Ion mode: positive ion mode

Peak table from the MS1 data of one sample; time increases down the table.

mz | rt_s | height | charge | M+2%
632.621 | 892 | 1.3e1 | - | -
543.201 | 892 | 1.1e1 | - | -
464.426 | 892 | 1.0e1 | - | -
505.257 | 892 | 5.0e1 | - | -
508.490 | 892 | 3.0e1 | - | -
510.503 | 892 | 2.8e1 | - | -
282.284 | 893 | 3.0e1 | - | -
592.586 | 893 | 2.7e1 | - | -
606.604 | 893 | 2.7e1 | - | -
550.535 | 893 | 2.5e1 | - | -
566.561 | 893 | 2.2e1 | - | -
285.915 | 893 | 1.5e1 | - | -
715.181 | 893 | 8.1e0 | - | -
282.917 | 893 | 1.2e1 | - | -
688.661 | 893 | 1.1e1 | - | -
154.964 | 893 | 1.1e1 | - | -
554.555 | 894 | 2.6e1 | - | -
338.345 | 894 | 1.5e1 | - | -
498.491 | 894 | 1.5e1 | - | -
290.611 | 894 | 1.3e1 | - | -
186.983 | 895 | 5.3e1 | - | -
532.494 | 895 | 2.0e1 | - | -
540.198 | 895 | 1.8e1 | - | -
630.606 | 895 | 1.8e1 | - | -
518.465 | 895 | 1.6e1 | - | -
182.963 | 895 | 5.3e1 | - | -
145.957 | 895 | 4.7e1 | - | -
606.587 | 895 | 3.3e1 | - | -
165.989 | 895 | 2.6e1 | - | -
560.531 | 895 | 2.4e1 | - | -
649.652 | 895 | 1.2e1 | - | -
140.467 | 895 | 8.1e0 | - | -
537.523 | 896 | 1.6e1 | - | -
270.602 | 896 | 1.2e1 | - | -
424.368 | 896 | 1.0e1 | - | -
125.973 | 896 | 1.0e1 | - | -
526.527 | 896 | 2.5e1 | - | -
146.981 | 896 | 1.8e1 | - | -
586.528 | 896 | 1.3e1 | - | -
590.557 | 897 | 2.7e1 | - | -
536.511 | 897 | 2.7e1 | - | -
467.281 | 897 | 1.4e1 | - | -
628.569 | 897 | 1.3e1 | - | -
631.590 | 897 | 9.8e0 | - | -
595.579 | 897 | 9.1e0 | - | -
487.357 | 897 | 9.1e0 | - | -
564.540 | 897 | 2.4e1 | - | -
482.464 | 897 | 2.2e1 | - | -
480.451 | 897 | 2.0e1 | - | -
149.026 | 897 | 9.1e0 | - | -
665.687 | 897 | 8.1e0 | - | -
270.098 | 898 | 2.9e1 | - | -
483.275 | 898 | 2.3e1 | - | -
690.691 | 898 | 1.0e1 | - | -
313.277 | 898 | 4.4e1 | - | -
520.492 | 898 | 2.5e1 | - | -
101.008 | 898 | 2.5e1 | - | -
156.992 | 898 | 1.6e1 | - | -
574.525 | 898 | 1.6e1 | - | -
484.497 | 898 | 1.4e1 | - | -
438.404 | 898 | 1.0e1 | - | -
312.259 | 898 | 8.1e0 | - | -
549.524 | 899 | 1.6e1 | - | -
644.617 | 899 | 1.6e1 | - | -
511.489 | 899 | 1.3e1 | - | -
656.619 | 899 | 1.3e1 | - | -
538.531 | 899 | 2.3e1 | - | -
562.539 | 899 | 2.2e1 | - | -
154.973 | 899 | 2.0e1 | - | -
100.959 | 899 | 1.9e1 | - | -
652.676 | 899 | 1.4e1 | - | -
483.474 | 899 | 1.1e1 | - | -
670.622 | 899 | 9.1e0 | - | -
541.193 | 900 | 3.4e1 | - | -
496.481 | 900 | 2.8e1 | - | -
165.988 | 900 | 2.6e1 | - | -
636.646 | 900 | 2.4e1 | - | -
470.471 | 900 | 1.9e1 | - | -
674.663 | 900 | 1.5e1 | - | -
676.692 | 900 | 1.1e1 | - | -
223.988 | 900 | 4.9e1 | - | -
568.574 | 900 | 3.4e1 | - | -
506.248 | 900 | 2.1e1 | - | -
614.564 | 900 | 1.6e1 | - | -
504.459 | 900 | 1.5e1 | - | -
101.968 | 900 | 1.2e1 | - | -
245.883 | 901 | 5.2e1 | - | -
620.619 | 901 | 3.0e1 | - | -
448.259 | 901 | 2.7e1 | - | -
144.986 | 901 | 3.7e1 | - | -
508.489 | 901 | 3.2e1 | - | -
146.982 | 901 | 2.4e1 | - | -
565.558 | 901 | 1.4e1 | - | -
537.190 | 901 | 1.0e1 | - | -
102.092 | 901 | 9.1e0 | - | -
580.575 | 902 | 3.0e1 | - | -
466.261 | 902 | 2.6e1 | - | -
576.552 | 902 | 2.2e1 | - | -
183.961 | 902 | 1.1e1 | - | -
354.927 | 902 | 9.8e0 | - | -
599.520 | 902 | 9.1e0 | - | -
454.788 | 902 | 9.1e0 | - | -
562.529 | 902 | 3.7e1 | - | -
311.260 | 902 | 2.6e1 | - | -
646.616 | 902 | 1.8e1 | - | -
578.184 | 902 | 1.5e1 | - | -
512.408 | 902 | 8.1e0 | - | -
138.981 | 903 | 4.1e1 | - | -
592.590 | 903 | 2.8e1 | - | -
509.496 | 903 | 2.0e1 | - | -
186.983 | 903 | 5.2e1 | - | -
284.914 | 903 | 5.0e1 | - | -
506.267 | 903 | 2.2e1 | - | -
525.510 | 903 | 1.7e1 | - | -
511.505 | 903 | 1.5e1 | - | -
556.454 | 903 | 1.5e1 | - | -
507.471 | 903 | 1.1e1 | - | -
564.553 | 904 | 3.5e1 | - | -
660.622 | 904 | 2.6e1 | - | -
610.628 | 904 | 2.2e1 | - | -
565.544 | 904 | 2.0e1 | - | -
452.393 | 904 | 1.4e1 | - | -
496.487 | 905 | 3.7e1 | - | -
552.549 | 905 | 3.4e1 | - | -
256.917 | 905 | 3.0e1 | - | -
167.989 | 905 | 2.2e1 | - | -
567.568 | 905 | 1.5e1 | - | -
549.519 | 905 | 1.4e1 | - | -
670.608 | 905 | 1.3e1 | - | -
110.519 | 905 | 8.1e0 | - | -
604.573 | 905 | 3.5e1 | 1 | -
630.591 | 905 | 2.4e1 | - | -
624.628 | 905 | 2.4e1 | - | -
506.472 | 905 | 2.3e1 | - | -
563.529 | 905 | 2.2e1 | - | -
633.609 | 905 | 1.2e1 | - | -
547.487 | 905 | 9.1e0 | - | -
165.992 | 906 | 4.9e1 | - | -
101.010 | 906 | 4.7e1 | - | -
546.507 | 906 | 2.6e1 | - | -
494.466 | 906 | 2.6e1 | - | -
270.098 | 906 | 2.4e1 | - | -
448.259 | 906 | 2.2e1 | - | -
484.490 | 906 | 2.0e1 | - | -
541.547 | 906 | 1.5e1 | - | -
527.542 | 906 | 1.3e1 | - | -
302.974 | 906 | 1.0e1 | - | -
562.537 | 906 | 3.7e1 | - | -
592.586 | 906 | 3.2e1 | - | -
540.555 | 906 | 3.2e1 | - | -
100.960 | 906 | 3.0e1 | - | -
636.631 | 906 | 2.9e1 | - | -
634.626 | 906 | 2.2e1 | - | -
666.693 | 906 | 1.4e1 | - | -
247.883 | 906 | 1.0e1 | - | -
505.248 | 907 | 5.2e1 | - | -
524.523 | 907 | 4.1e1 | - | -
537.524 | 907 | 2.7e1 | - | -
114.016 | 907 | 2.7e1 | - | -
638.649 | 907 | 1.8e1 | - | -
586.522 | 907 | 1.7e1 | - | -
628.580 | 907 | 1.4e1 | - | -
478.440 | 907 | 1.3e1 | - | -
530.465 | 907 | 1.1e1 | - | -
522.501 | 907 | 3.8e1 | - | -
582.595 | 907 | 2.8e1 | - | -
532.485 | 907 | 2.5e1 | - | -
588.545 | 907 | 2.4e1 | - | -
513.526 | 907 | 1.9e1 | - | -
109.517 | 907 | 1.4e1 | - | -
542.204 | 907 | 1.3e1 | - | -
635.640 | 907 | 1.2e1 | - | -
111.789 | 907 | 8.1e0 | - | -
453.783 | 908 | 4.1e1 | - | -
510.503 | 908 | 3.6e1 | - | -
241.884 | 908 | 3.4e1 | - | -
113.965 | 908 | 2.6e1 | - | -
596.614 | 908 | 2.5e1 | - | -
616.580 | 908 | 2.4e1 | - | -
156.989 | 908 | 2.2e1 | - | -
113.517 | 908 | 1.9e1 | - | -
519.466 | 908 | 1.2e1 | - | -
518.474 | 908 | 1.7e1 | - | -
542.432 | 908 | 1.2e1 | - | -
443.336 | 908 | 9.5e0 | - | -
313.273 | 909 | 5.0e1 | - | -
551.540 | 909 | 2.2e1 | - | -
565.556 | 909 | 2.2e1 | - | -
285.904 | 909 | 1.2e1 | - | -
101.508 | 909 | 5.5e1 | - | -
562.527 | 909 | 3.6e1 | - | -
554.561 | 909 | 2.8e1 | - | -
504.449 | 909 | 1.3e1 | - | -
101.964 | 909 | 1.3e1 | - | -
524.510 | 910 | 4.1e1 | - | -
574.530 | 910 | 3.8e1 | - | -
621.615 | 910 | 2.2e1 | - | -
595.603 | 910 | 1.7e1 | - | -
124.964 | 910 | 1.5e1 | - | -
112.119 | 910 | 9.1e0 | - | -
